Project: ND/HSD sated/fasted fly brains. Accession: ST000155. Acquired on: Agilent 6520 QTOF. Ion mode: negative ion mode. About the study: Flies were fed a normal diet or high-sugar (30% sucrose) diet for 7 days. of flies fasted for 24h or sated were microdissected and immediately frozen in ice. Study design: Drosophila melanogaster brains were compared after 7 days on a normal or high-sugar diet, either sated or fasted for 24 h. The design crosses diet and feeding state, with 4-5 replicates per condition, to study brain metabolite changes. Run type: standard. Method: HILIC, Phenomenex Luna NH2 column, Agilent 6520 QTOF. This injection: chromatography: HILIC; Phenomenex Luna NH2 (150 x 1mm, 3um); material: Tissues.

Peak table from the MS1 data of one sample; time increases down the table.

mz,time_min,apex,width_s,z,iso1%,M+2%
122.968,0.12,6.4e2,14,-,-,-
475.840,0.15,7.5e2,26,-,-,-
195.031,0.20,7.6e2,10,-,-,-
138.939,0.25,6.6e2,9,-,-,-
807.986,0.25,6.0e2,31,-,-,-
235.184,0.29,7.6e2,6,-,-,-
354.851,0.29,5.8e2,15,-,-,-
312.910,0.30,7.7e2,7,-,-,-
141.017,0.34,9.8e2,17,-,-,-
412.822,0.34,5.8e2,26,-,-,-
173.078,0.34,5.7e2,11,-,-,-
398.858,0.35,7.4e2,10,-,-,-
358.875,0.35,6.9e2,8,-,-,-
265.148,0.37,8.0e2,62,-,-,-
176.981,0.39,8.5e2,20,-,-,-
473.840,0.39,6.6e2,18,-,-,-
380.904,0.39,6.0e2,29,-,-,-
261.056,0.40,8.0e2,17,-,-,-
212.076,0.40,7.7e2,18,-,-,-
358.878,0.42,8.2e2,48,-,-,-
254.906,0.42,7.8e2,11,-,-,-
275.104,0.42,5.6e2,14,-,-,-
398.864,0.44,8.2e2,20,-,-,-
356.994,0.44,7.3e2,47,-,-,-
135.969,0.44,6.6e2,6,-,-,-
395.865,0.45,8.6e2,9,-,-,-
456.827,0.45,7.3e2,9,-,-,-
186.972,0.47,7.5e2,10,-,-,-
476.838,0.47,7.1e2,34,-,-,-
253.020,0.47,6.7e2,52,-,-,-
475.844,0.47,6.4e2,17,-,-,-
241.217,0.47,5.3e2,7,-,-,-
193.054,0.49,1.3e3,31,-,-,-
196.904,0.49,5.3e2,5,-,-,-
727.997,0.49,5.2e2,23,-,-,-
235.181,0.50,8.6e2,68,-,-,-
209.066,0.50,5.9e2,11,-,-,-
122.968,0.50,5.7e2,8,-,-,-
137.937,0.52,5.9e2,32,-,-,-
352.859,0.54,7.6e2,8,-,-,-
293.891,0.54,7.0e2,24,-,-,-
370.867,0.55,6.6e2,75,-,-,-
435.083,0.57,9.7e2,13,-,-,-
476.842,0.57,6.7e2,9,-,-,-
227.201,0.59,7.1e2,29,-,-,-
287.914,0.59,6.5e2,28,-,-,-
256.235,0.59,6.1e2,23,-,-,-
397.863,0.60,9.2e2,52,-,-,-
150.936,0.60,8.9e2,40,-,-,-
1042.038,0.60,6.3e2,44,-,-,-
412.829,0.60,5.2e2,10,-,-,-
395.868,0.62,7.6e2,29,-,-,-
294.886,0.62,5.4e2,10,-,-,-
176.982,0.64,8.2e2,50,-,-,-
318.886,0.64,6.2e2,18,-,-,-
440.877,0.64,6.2e2,7,-,-,-
475.837,0.67,7.8e2,4,-,-,-
1030.018,0.69,8.2e2,13,-,-,-
212.073,0.69,8.1e2,10,-,-,-
261.059,0.69,7.8e2,23,-,-,-
1031.979,0.69,7.7e2,48,-,-,-
456.830,0.69,7.5e2,34,-,-,-
473.842,0.69,5.4e2,25,-,-,-
417.074,0.70,6.4e2,5,-,-,-
254.959,0.74,6.7e2,6,-,-,-
135.970,0.74,6.5e2,18,-,-,-
272.878,0.74,6.2e2,22,-,-,-
227.203,0.75,6.3e2,8,-,-,-
395.863,0.77,6.2e2,10,-,-,-
196.906,0.77,5.9e2,14,-,-,-
475.841,0.79,6.4e2,14,-,-,-
193.056,0.82,1.0e3,6,-,-,-
174.058,0.82,5.2e2,9,-,-,-
270.880,0.84,1.3e3,26,-,-,-
534.808,0.84,7.3e2,50,-,-,-
234.920,0.85,1.2e3,11,-,-,-
199.170,0.85,8.2e2,25,-,-,-
205.158,0.87,6.8e2,17,-,-,-
152.934,0.87,6.3e2,14,-,-,-
605.992,0.89,5.3e2,17,-,-,-
193.052,0.90,7.7e2,6,-,-,-
234.925,0.92,1.3e3,10,-,-,-
294.893,0.92,7.2e2,6,-,-,-
318.887,0.92,6.1e2,18,-,-,-
212.914,0.92,5.9e2,25,-,-,-
398.860,0.94,7.6e2,35,-,-,-
129.092,0.94,6.7e2,42,-,-,-
198.954,0.94,6.2e2,24,-,-,-
256.238,0.94,5.8e2,9,-,-,-
440.866,0.95,5.2e2,6,-,-,-
807.993,0.98,6.2e2,33,-,-,-
380.903,1.00,5.9e2,12,-,-,-
395.872,1.03,5.6e2,8,-,-,-
275.107,1.05,6.3e2,12,-,-,-
456.834,1.05,5.4e2,12,-,-,-
174.059,1.07,7.6e2,11,-,-,-
330.914,1.07,5.4e2,15,-,-,-
209.934,1.08,6.4e2,16,-,-,-
414.866,1.08,5.4e2,6,-,-,-
983.996,1.10,1.2e3,41,-,-,-
412.821,1.10,5.7e2,4,-,-,-
152.932,1.12,7.0e2,38,-,-,-
294.891,1.12,6.2e2,7,-,-,-
234.923,1.13,1.3e3,37,-,-,-
259.920,1.17,6.8e2,19,-,-,-
287.910,1.18,7.1e2,27,-,-,-
137.936,1.18,5.4e2,29,-,-,-
135.973,1.18,5.2e2,8,-,-,-
456.832,1.22,6.9e2,29,-,-,-
256.236,1.23,7.2e2,13,-,-,-
476.837,1.25,5.5e2,4,-,-,-
176.928,1.27,9.0e2,34,-,-,-
380.898,1.27,5.4e2,13,-,-,-
312.905,1.32,1.1e3,77,-,-,-
398.866,1.32,6.2e2,10,-,-,-
199.171,1.33,7.3e2,11,-,-,-
330.915,1.33,7.0e2,12,-,-,-
727.988,1.33,6.1e2,33,-,-,-
209.067,1.35,7.7e2,22,-,-,-
261.061,1.35,7.0e2,16,-,-,-
414.874,1.37,6.1e2,7,-,-,-
138.942,1.40,7.8e2,16,-,-,-
122.967,1.40,6.1e2,11,-,-,-
253.022,1.42,8.5e2,18,-,-,-
129.091,1.42,5.4e2,37,-,-,-
440.871,1.47,5.5e2,6,-,-,-
398.859,1.47,5.4e2,16,-,-,-
176.983,1.52,9.1e2,14,-,-,-
358.879,1.52,6.1e2,28,-,-,-
257.923,1.53,9.6e2,10,-,-,-
186.973,1.53,9.3e2,69,-,-,-
265.147,1.55,6.4e2,23,-,-,-
212.073,1.57,8.2e2,31,-,-,-
314.902,1.57,6.7e2,10,-,-,-
119.976,1.57,5.6e2,30,-,-,-
288.906,1.58,1.1e3,7,-,-,-
259.921,1.58,5.9e2,15,-,-,-
395.867,1.60,7.1e2,33,-,-,-
807.991,1.60,6.9e2,23,-,-,-
1042.050,1.62,8.9e2,13,-,-,-
605.993,1.62,7.1e2,7,-,-,-
241.215,1.62,5.6e2,14,-,-,-
474.840,1.63,1.2e3,29,-,-,-
564.554,1.63,9.1e2,7,-,-,-
573.497,1.63,7.7e2,9,-,-,-
261.058,1.63,7.1e2,34,-,-,-
651.605,1.65,1.1e3,9,-,-,-
591.581,1.65,6.4e2,9,-,-,-
655.419,1.65,5.6e2,10,-,-,-
627.559,1.67,1.1e3,8,-,-,-
337.900,1.67,6.7e2,7,-,-,-
572.499,1.67,5.6e2,9,-,-,-
372.303,1.68,1.0e3,8,-,-,-
254.903,1.68,6.2e2,12,-,-,-
158.126,1.68,5.8e2,10,-,-,-
205.159,1.70,1.2e3,8,-,-,-
334.313,1.70,1.1e3,6,-,-,-
405.309,1.70,5.8e2,15,-,-,-
410.330,1.70,5.3e2,7,-,-,-
1042.035,1.72,5.9e2,29,-,-,-
168.963,1.72,5.2e2,10,-,-,-
193.054,1.73,1.1e3,24,-,-,-
177.040,1.73,1.1e3,110,-,-,-
352.321,1.73,9.1e2,8,-,-,-
398.330,1.73,9.1e2,12,-,-,-
412.342,1.73,9.0e2,11,-,-,-
152.930,1.73,6.7e2,13,-,-,-
429.342,1.73,5.9e2,9,-,-,-
335.903,1.75,8.7e2,11,-,-,-
239.060,1.75,8.6e2,5,-,-,-
219.175,1.75,6.8e2,6,-,-,-
370.869,1.82,8.0e2,17,-,-,-
293.893,1.82,6.2e2,5,-,-,-
253.027,1.83,8.8e2,11,-,-,-
204.913,1.83,7.4e2,30,-,-,-
173.077,1.83,5.4e2,105,-,-,-
275.106,1.83,5.2e2,15,-,-,-
339.035,1.85,8.5e2,8,-,-,-
366.885,1.85,7.3e2,12,-,-,-
214.913,1.87,1.0e3,13,-,-,-
287.911,1.88,7.1e2,20,-,-,-
193.049,1.90,1.3e3,18,-,-,-
138.940,1.90,1.3e3,40,-,-,-
293.889,1.90,1.1e3,6,-,-,-
135.971,1.90,6.5e2,31,-,-,-
248.048,1.90,5.9e2,8,-,-,-
196.903,1.92,6.1e2,10,-,-,-
794.008,1.92,5.6e2,9,-,-,-
807.983,1.92,5.4e2,14,-,-,-
176.927,1.93,9.9e2,34,-,-,-
573.495,1.93,9.6e2,21,1,37,-
254.096,1.93,8.2e2,6,-,-,-
140.937,1.93,5.7e2,21,-,-,-
285.096,1.95,7.7e2,17,-,-,-
268.898,1.97,5.2e2,4,-,-,-
628.563,1.98,9.1e2,24,-,-,-
623.315,1.98,6.4e2,10,-,-,-
651.604,2.00,1.0e3,11,1,55,-
199.169,2.00,6.3e2,35,-,-,-
702.433,2.00,5.6e2,17,-,-,-
